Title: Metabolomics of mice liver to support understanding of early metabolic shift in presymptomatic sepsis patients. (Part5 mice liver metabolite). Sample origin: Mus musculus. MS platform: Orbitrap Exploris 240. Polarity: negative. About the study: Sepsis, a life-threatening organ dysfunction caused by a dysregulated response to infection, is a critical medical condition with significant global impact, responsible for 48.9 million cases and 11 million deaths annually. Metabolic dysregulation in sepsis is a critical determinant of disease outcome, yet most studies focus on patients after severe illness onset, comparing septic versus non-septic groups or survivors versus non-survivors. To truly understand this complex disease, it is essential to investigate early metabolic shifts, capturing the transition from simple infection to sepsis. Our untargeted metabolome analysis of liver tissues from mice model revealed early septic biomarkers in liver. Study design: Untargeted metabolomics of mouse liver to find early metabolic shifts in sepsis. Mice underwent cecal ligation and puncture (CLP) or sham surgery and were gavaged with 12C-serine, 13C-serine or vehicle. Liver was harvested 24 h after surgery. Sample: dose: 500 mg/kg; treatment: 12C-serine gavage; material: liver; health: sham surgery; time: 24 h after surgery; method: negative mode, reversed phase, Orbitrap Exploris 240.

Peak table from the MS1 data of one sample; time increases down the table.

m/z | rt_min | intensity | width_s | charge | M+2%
489.002 | 1.24 | 5.1e4 | 3 | - | -
207.051 | 1.24 | 5.1e4 | 9 | - | -
261.979 | 1.24 | 3.9e4 | 5 | - | -
116.929 | 1.25 | 2.2e5 | 34 | - | -
339.838 | 1.25 | 1.8e5 | 3 | - | -
295.025 | 1.25 | 1.5e5 | 6 | - | -
139.985 | 1.25 | 1.3e5 | 2 | - | -
99.009 | 1.25 | 1.1e5 | 5 | - | -
267.030 | 1.25 | 1.0e5 | 6 | - | -
341.836 | 1.25 | 6.1e4 | 5 | - | -
221.025 | 1.25 | 5.7e4 | 3 | - | -
260.137 | 1.25 | 5.3e4 | 3 | - | -
151.061 | 1.26 | 2.6e5 | 3 | - | -
242.052 | 1.26 | 2.0e5 | 5 | - | -
339.110 | 1.26 | 1.9e5 | 3 | - | -
120.013 | 1.26 | 1.8e5 | 2 | - | -
249.020 | 1.26 | 1.6e5 | 6 | - | -
275.054 | 1.26 | 1.3e5 | 3 | - | -
229.047 | 1.26 | 6.9e4 | 3 | - | -
397.116 | 1.27 | 2.9e5 | 3 | - | -
260.089 | 1.27 | 2.5e5 | 3 | - | -
162.983 | 1.27 | 1.7e5 | 10 | - | -
194.103 | 1.27 | 1.5e5 | 3 | - | -
272.063 | 1.27 | 6.5e4 | 4 | - | -
159.870 | 1.28 | 1.1e5 | 4 | - | -
308.099 | 1.28 | 8.5e4 | 3 | - | -
178.881 | 1.28 | 6.2e4 | 4 | - | -
230.126 | 1.28 | 5.7e4 | 3 | - | -
424.912 | 1.28 | 5.6e4 | 5 | - | -
125.873 | 1.29 | 1.2e5 | 2 | - | -
263.077 | 1.29 | 5.8e4 | 3 | - | -
341.895 | 1.30 | 2.6e5 | 3 | - | -
339.898 | 1.30 | 2.4e5 | 3 | - | -
313.950 | 1.30 | 2.0e5 | 5 | - | -
333.932 | 1.30 | 1.9e5 | 3 | - | -
387.115 | 1.30 | 1.7e5 | 3 | 1 | -
335.929 | 1.30 | 1.2e5 | 3 | - | -
307.915 | 1.30 | 1.1e5 | 3 | - | -
377.086 | 1.30 | 9.8e4 | 3 | - | -
297.955 | 1.30 | 8.1e4 | 4 | - | -
